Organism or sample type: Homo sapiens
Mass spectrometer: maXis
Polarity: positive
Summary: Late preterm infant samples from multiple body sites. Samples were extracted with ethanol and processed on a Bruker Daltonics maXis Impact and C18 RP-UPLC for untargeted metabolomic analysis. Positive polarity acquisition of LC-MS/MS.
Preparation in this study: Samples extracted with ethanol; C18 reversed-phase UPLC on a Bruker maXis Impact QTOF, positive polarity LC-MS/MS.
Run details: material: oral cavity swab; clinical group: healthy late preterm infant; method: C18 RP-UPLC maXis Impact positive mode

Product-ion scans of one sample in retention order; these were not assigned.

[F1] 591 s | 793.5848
mz               INTENSITY (%)
425.3115         9
367.2739         15
309.2297         9
291.2165         18
233.1762         42
175.1329         100
166.1274         18
157.1224         41
137.1069         27
117.0918         91
115.0757         47
108.0867         61
99.0810          25
87.0444          31

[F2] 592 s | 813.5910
mz               INTENSITY (%)
795.5471         44
737.5074         42
679.4607         80
621.4242         80
563.3788         75
505.3381         81
447.2948         100
389.2540         61
233.1758         38
186.1248         63
175.1341         69
157.1040         50
117.0917         89
115.0754         33

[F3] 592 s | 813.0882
mz               INTENSITY (%)
795.5490         41
737.5085         62
679.4650         94
621.4230         83
563.3760         96
505.3381         98
447.2948         100
389.2515         84
233.1752         43
186.1244         64
175.1324         92
157.1215         48
157.1050         43
117.0918         79

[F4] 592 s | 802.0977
mz               INTENSITY (%)
800.5440         100
795.5501         34
737.5057         41
679.4658         39
621.4202         60
563.3815         64
505.3376         66
447.2957         77
389.2533         70
233.1757         36
175.1331         78
157.1022         38
117.0917         81
115.0755         45

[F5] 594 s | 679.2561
mz               INTENSITY (%)
367.1450         3
366.1410         21
365.1372         100
365.0755         3
338.1087         12
337.1059         43

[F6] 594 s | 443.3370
mz               INTENSITY (%)
443.3357         100
441.3197         7
389.1706         5
315.1010         7
259.0354         5

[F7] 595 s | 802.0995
mz               INTENSITY (%)
800.5428         100
737.5023         9
679.4606         16
621.4159         11
563.3784         13
505.3380         22
447.2946         21
389.2520         17
233.1767         13
186.1252         10
175.1324         16
157.1226         11
117.0906         20
115.0756         16

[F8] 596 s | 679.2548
mz               INTENSITY (%)
367.1422         3
366.1408         19
365.1370         100
338.1072         8
337.1055         44

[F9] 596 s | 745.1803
mz               INTENSITY (%)
745.1866         100
664.0428         6
621.4250         5
564.3843         5
525.3589         5
496.3373         7
467.3152         7
447.2948         7
438.2829         7
409.2694         11
389.2551         6
380.2479         5
186.1240         7
175.1361         5

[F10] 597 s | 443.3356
mz               INTENSITY (%)
443.3358         100
441.3224         7
389.1679         7
315.0996         6
259.0383         4
179.0706         5

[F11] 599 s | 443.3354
mz               INTENSITY (%)
443.3363         100
441.3187         5
389.1763         7
333.1132         4
315.1014         7
259.0373         4
179.0672         9

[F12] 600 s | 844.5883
mz               INTENSITY (%)
844.5878         100
795.5497         4
737.5059         5
679.4649         4
621.4228         5
564.3828         2
563.3798         4
505.3366         5
447.2941         5
389.2500         4
233.1773         3
186.1259         4
175.1320         2
117.0902         4

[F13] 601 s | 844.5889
mz               INTENSITY (%)
844.5878         100
737.5072         3
679.4622         4
621.4232         5
563.3814         4
505.3371         4
447.2943         5
389.2519         4
233.1761         2
186.1240         3
175.1333         3
157.1230         3
157.1037         3
117.0915         3

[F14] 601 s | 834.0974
mz               INTENSITY (%)
737.5022         41
679.4637         45
621.4200         56
563.3784         54
505.3371         55
447.2939         68
389.2511         65
233.1735         59
186.1236         51
175.1331         68
157.1200         33
157.1041         50
117.0913         100
115.0757         34

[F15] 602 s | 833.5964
mz               INTENSITY (%)
795.5421         29
737.5013         43
679.4639         60
621.4213         54
563.3795         46
505.3381         63
447.2940         62
389.2532         48
233.1743         42
186.1240         31
175.1326         61
157.1221         33
117.0913         100
115.0755         34

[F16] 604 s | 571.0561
mz               INTENSITY (%)
571.0570         100
563.3720         5
505.3401         3
447.2960         6
389.2535         6
365.1437         5
249.0603         6
247.0501         4
233.1113         4
232.1168         5
209.0299         4
203.0898         6
174.0700         6
133.0857         3

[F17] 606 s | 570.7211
mz               INTENSITY (%)
570.7188         100
447.2927         9
389.2541         5
365.1409         6
337.1028         5
307.1074         8
305.0948         6
249.0571         10
247.0493         8
232.1152         5
204.0910         5
203.0926         11
174.0712         16
117.0907         7

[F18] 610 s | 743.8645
mz               INTENSITY (%)
737.5029         64
679.4564         78
525.8567         55
525.3579         59
496.8342         61
496.3378         72
467.3148         100
447.2992         77
438.2926         66
409.2729         62
380.2478         56
337.1074         62
186.1245         62
175.1338         55

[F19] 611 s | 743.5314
mz               INTENSITY (%)
737.5014         80
679.4653         55
525.3525         57
505.3486         74
496.3307         56
467.8190         56
467.3086         100
447.2933         73
438.2906         97
409.2659         97
380.2483         85
186.1254         47
157.1209         46
117.0912         99

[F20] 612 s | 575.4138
mz               INTENSITY (%)
575.4160         100
563.3816         15
505.3430         17
447.2943         24
389.2550         18
337.1047         14
233.1741         12
175.1342         17
157.1231         21
137.1058         20
117.0910         29
115.0743         17
108.0866         12
87.0455          21

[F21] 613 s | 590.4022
mz               INTENSITY (%)
590.4023         100
563.3786         6
505.3406         5
447.2941         6
423.1880         4
389.2515         5
380.2477         3
365.1483         4
249.0690         3
232.1155         5
209.0310         3
203.0928         3
175.0710         4
174.0737         3

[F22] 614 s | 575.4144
mz               INTENSITY (%)
575.4141         100
563.3842         22
505.3329         26
447.2956         23
389.2513         31
337.1049         17
233.1750         21
175.1324         27
166.1284         21
157.1211         28
117.0904         36
108.0873         39
99.0809          20
87.0445          21

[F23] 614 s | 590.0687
mz               INTENSITY (%)
590.0689         100
563.3742         4
505.3362         5
447.2961         6
389.2532         4
307.1039         6
249.0628         5
247.0462         3
232.1126         8
204.0919         3
203.0924         8
175.0704         4
174.0721         10
155.0782         5

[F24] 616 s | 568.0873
mz               INTENSITY (%)
356.2880         32
355.2853         100
328.2559         10
327.2531         54
282.2783         4
233.1744         6
175.1327         11
157.1211         5
155.1425         18
127.1119         38
117.0906         26
115.0759         8
99.0817          8
87.0450          8

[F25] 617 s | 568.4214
mz               INTENSITY (%)
356.2865         16
355.2856         100
328.2573         19
327.2541         50
175.1333         12
157.1218         10
155.1420         19
127.1116         19
117.0911         30
115.0751         8
109.1025         8
108.0881         9
99.0814          17
87.0456          19

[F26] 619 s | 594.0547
mz               INTENSITY (%)
591.4079         22
591.0721         53
590.7374         100
590.4047         29
447.3026         6
365.1563         8
307.1049         9
305.0912         6
249.0605         9
247.0460         8
209.0339         12
203.0943         15
174.0688         6
133.0854         7

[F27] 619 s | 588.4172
mz               INTENSITY (%)
586.0497         60
558.0179         93
505.3385         32
467.3123         31
447.2938         35
389.2519         41
249.0637         56
232.1146         51
204.0936         35
203.0948         43
175.1328         31
175.0700         56
174.0703         100
117.0915         57

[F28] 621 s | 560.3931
mz               INTENSITY (%)
560.3930         100
337.1086         4
177.1134         4
144.0780         5
133.0868         8

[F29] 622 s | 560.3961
mz               INTENSITY (%)
560.3934         100
337.1058         9
144.0760         5
133.0852         13

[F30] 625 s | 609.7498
mz               INTENSITY (%)
609.7502         100
563.3784         4
554.3812         2
505.3345         4
448.2987         2
447.2912         5
438.7924         2
438.2889         3
409.2714         4
389.2555         3
203.0909         2
175.0741         2
174.0738         2
117.0911         4

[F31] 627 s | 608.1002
mz               INTENSITY (%)
563.3776         78
505.3369         88
447.2938         88
389.2510         83
380.2500         36
371.2436         46
313.2004         46
261.1384         35
232.1123         81
203.0931         70
175.1330         64
174.0720         100
155.0795         39
117.0909         67

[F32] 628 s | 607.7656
mz               INTENSITY (%)
563.3815         48
505.3365         66
496.3345         34
447.2952         100
438.2901         35
409.2702         38
389.2545         50
380.2485         32
232.1147         69
204.0915         34
203.0921         58
174.0733         40
155.0788         34
117.0906         32

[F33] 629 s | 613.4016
mz               INTENSITY (%)
611.0880         7
610.7477         16
610.4192         55
610.0856         100
609.7509         40
609.4140         6
563.3792         7
505.3352         6
423.1887         5
307.1021         6
249.0640         6
232.1158         4
209.0315         7
174.0730         12

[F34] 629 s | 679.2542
mz               INTENSITY (%)
367.1420         3
366.1408         23
365.1362         100
338.1076         9
337.1056         51

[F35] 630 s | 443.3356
mz               INTENSITY (%)
443.3354         100
441.3150         5
389.1661         5
333.1122         3
316.0999         3
315.0985         4
259.0361         4

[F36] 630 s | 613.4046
mz               INTENSITY (%)
611.0870         10
610.7555         19
610.4187         53
610.0864         100
609.7497         50
563.3753         5
505.3390         4
447.2953         6
423.1873         5
365.1461         5
249.0621         9
247.0482         7
203.0932         8
174.0737         7

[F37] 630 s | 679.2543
mz               INTENSITY (%)
367.1434         4
366.1393         16
365.1364         100
365.0695         2
338.1100         13
337.1054         57

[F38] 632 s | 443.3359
mz               INTENSITY (%)
443.3356         100
441.3229         4
389.1706         5
333.1089         8
315.0953         4
179.0648         3
149.0546         3

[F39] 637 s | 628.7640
mz               INTENSITY (%)
628.7639         100
622.4214         3
621.4200         4
563.3730         4
505.3370         4
496.3317         3
467.3082         3
447.2933         5
409.7708         3
409.2697         4
389.2502         3
380.2474         4
371.2379         3
261.1363         3

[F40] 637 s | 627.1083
mz               INTENSITY (%)
625.0389         14
624.0358         100
623.0314         11
621.4205         9
563.3763         10
542.0175         8
505.3401         6
467.3112         6
447.2937         9
438.2897         7
389.2503         6
380.2441         5
232.1160         5
117.0921         5

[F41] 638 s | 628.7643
mz               INTENSITY (%)
628.7631         100
621.4187         6
563.3802         5
525.3555         3
505.3393         5
467.3113         4
447.2928         6
438.2887         4
389.2517         6
313.1980         3
249.0637         2
232.1109         3
175.1343         3
117.0915         6

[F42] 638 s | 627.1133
mz               INTENSITY (%)
625.0352         16
624.0371         100
623.0320         7
621.4167         10
563.3783         12
542.0129         7
505.3365         9
467.3087         7
447.2929         14
438.2933         7
409.2695         8
389.2508         10
380.2426         9
175.1320         7

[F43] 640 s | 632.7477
mz               INTENSITY (%)
630.0996         21
629.7687         56
629.4314         100
629.0993         46
621.4224         7
505.3335         10
447.2945         5
365.1437         7
307.1051         11
249.0627         8
232.1117         8
209.0312         6
203.0934         5
174.0713         10

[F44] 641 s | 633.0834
mz               INTENSITY (%)
630.1030         46
629.7617         100
629.4309         95
629.1063         17
621.4225         25
597.3184         16
423.1879         18
365.1497         15
307.1064         17
249.0621         18
232.1138         23
203.0924         15
175.0694         20
174.0717         27

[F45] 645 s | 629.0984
mz               INTENSITY (%)
629.0986         100
621.4213         5
563.3779         5
505.3361         5
496.3307         3
467.3087         3
447.2941         8
438.7896         3
438.2907         4
409.2686         3
389.2499         5
313.1978         3
175.1330         3
117.0909         3

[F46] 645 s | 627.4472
mz               INTENSITY (%)
625.0373         19
624.0341         100
621.4197         17
563.3779         26
505.3352         23
467.3078         17
447.2957         34
438.2903         22
409.2686         18
389.2519         34
232.1134         16
175.1312         17
174.0725         20
117.0916         23

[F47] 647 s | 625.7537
mz               INTENSITY (%)
624.0355         17
623.0341         100
622.0311         81
559.0218         4
558.0185         6
541.0093         7
540.0068         13
477.9882         6
475.9951         4
455.9902         3
415.9731         3
413.9784         3
393.9713         4
389.2525         2

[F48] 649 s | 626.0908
mz               INTENSITY (%)
624.0359         22
623.0339         100
622.0312         12
559.0168         4
541.0099         10
540.0078         4
478.9937         3
477.9888         2
476.9953         2

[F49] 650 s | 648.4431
mz               INTENSITY (%)
648.4460         100
621.4225         5
505.3349         6
467.3103         5
447.2978         8
438.2925         7
409.2630         5
389.2547         7
380.2453         4
338.1069         5
337.1045         62
261.1332         3
174.0724         5
117.0919         5

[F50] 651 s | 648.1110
mz               INTENSITY (%)
648.1104         100
621.4202         6
563.3748         6
505.3369         7
467.8143         3
467.3121         6
447.2914         8
438.2897         5
429.2911         3
389.2516         7
338.1073         5
337.1063         34
331.2131         3
117.0895         6

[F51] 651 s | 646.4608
mz               INTENSITY (%)
621.4161         60
563.3754         44
505.3329         59
467.3123         58
447.2935         91
409.7650         30
409.2680         53
389.2524         69
380.2457         42
337.1048         100
203.0911         26
186.1226         26
175.1315         45
117.0907         36

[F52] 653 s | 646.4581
mz               INTENSITY (%)
621.4205         80
563.3781         80
505.3354         100
496.3350         50
467.3111         68
447.2927         94
438.2891         78
409.2657         63
389.2523         91
380.2464         70
337.1074         89
233.1752         58
175.1320         45
117.0904         67

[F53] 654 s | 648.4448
mz               INTENSITY (%)
648.4464         100
621.4223         6
563.3790         6
505.3391         7
496.3319         3
467.3105         3
447.2953         7
438.2908         5
409.2678         3
389.2502         5
380.2477         4
337.1066         15
313.1991         3
117.0910         5

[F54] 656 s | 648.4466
mz               INTENSITY (%)
648.4458         100
621.4216         7
563.3797         5
505.3364         5
496.3320         3
467.3108         5
447.2922         8
438.2912         6
409.7717         3
409.2687         7
389.2526         7
380.2487         4
337.1057         11
117.0906         5

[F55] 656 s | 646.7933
mz               INTENSITY (%)
621.4188         63
563.3780         56
505.3354         80
496.3336         41
467.3117         54
447.2946         100
438.2888         71
409.2708         59
389.2543         69
380.2495         35
337.1050         65
313.1980         33
175.1325         49
117.0914         55

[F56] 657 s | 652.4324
mz               INTENSITY (%)
649.7852         17
649.4485         42
649.1147         100
648.7787         90
648.4444         16
621.4173         8
563.3787         9
365.1472         7
338.1092         18
337.1047         94
307.1044         8
249.0596         10
203.0928         10
174.0703         8

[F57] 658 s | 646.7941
mz               INTENSITY (%)
621.4208         93
563.3788         66
505.3374         81
496.3308         51
467.3086         61
447.2935         100
438.2881         67
409.2682         62
389.2511         67
380.2480         50
337.1038         49
331.2088         38
175.1333         45
117.0907         64

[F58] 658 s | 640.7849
mz               INTENSITY (%)
621.4180         44
563.3802         47
505.3352         75
496.3285         43
467.3101         56
447.2953         100
438.2898         95
409.7716         39
409.2681         67
389.2540         77
380.2481         53
186.1242         38
175.1331         66
117.0919         57

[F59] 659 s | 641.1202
mz               INTENSITY (%)
621.4218         43
563.3800         48
505.3371         59
496.3328         49
467.3137         50
447.2945         100
438.2901         70
409.2698         49
389.2517         64
380.2488         57
351.2249         33
186.1224         34
175.1341         38
117.0911         60

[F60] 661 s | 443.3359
mz               INTENSITY (%)
443.3358         100
441.3376         3
389.1708         8
333.1075         4
315.0982         6
259.0331         4
177.0268         3
